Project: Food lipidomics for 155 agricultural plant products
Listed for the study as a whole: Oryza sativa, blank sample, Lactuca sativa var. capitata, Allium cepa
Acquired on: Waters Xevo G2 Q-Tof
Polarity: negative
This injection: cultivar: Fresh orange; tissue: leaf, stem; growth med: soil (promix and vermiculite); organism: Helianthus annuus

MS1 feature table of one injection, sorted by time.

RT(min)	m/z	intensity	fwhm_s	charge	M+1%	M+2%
4.72	1029.545	2.7e2	6	-	-	-
4.72	976.539	2.4e2	3	-	-	-
4.72	770.567	2.2e2	7	-	-	-
4.73	1037.534	3.8e2	4	-	-	-
4.73	1045.519	3.7e2	5	-	-	-
4.75	1001.546	7.1e2	4	-	-	-
4.75	1018.545	4.2e2	7	-	-	-
4.75	1006.493	4.0e2	5	-	-	-
4.75	1014.529	3.2e2	9	-	-	-
4.75	195.811	2.7e2	9	-	-	-
4.75	972.535	1.5e2	4	-	-	-
4.76	1019.518	4.4e2	8	-	-	-
4.76	996.537	3.9e2	6	-	-	-
4.79	844.573	2.1e2	5	-	-	-
4.79	137.008	2.0e2	6	-	-	-
4.79	121.045	1.8e2	9	-	-	-
4.80	863.641	4.0e2	4	-	-	-
4.80	954.663	2.7e2	6	-	-	-
4.82	900.665	6.6e2	5	-	-	-
4.82	898.680	6.2e2	5	-	-	-
4.82	694.447	2.8e2	6	-	-	-
4.82	697.479	2.1e2	6	-	-	-
4.82	918.585	1.8e2	5	-	-	-
4.83	929.639	6.0e2	3	-	-	-
4.83	902.661	3.9e2	5	-	-	-
4.83	903.658	3.7e2	5	1	81	-
4.83	855.624	2.6e2	5	-	-	-
4.83	741.543	2.6e2	6	-	-	-
4.83	194.088	2.0e2	4	-	-	-
4.84	691.433	4.5e2	4	-	-	-
4.84	817.575	2.7e2	5	-	-	-
4.84	854.601	2.7e2	7	-	-	-
4.84	803.573	2.7e2	5	-	-	-
4.84	794.549	1.7e2	6	-	-	-
4.85	669.456	4.7e2	7	-	-	-
4.85	886.666	4.3e2	4	-	-	-
4.85	696.464	2.5e2	6	-	-	-
4.85	971.544	2.3e2	5	-	-	-
4.85	106.044	1.5e2	4	-	-	-
4.85	651.481	1.7e2	2	-	-	-
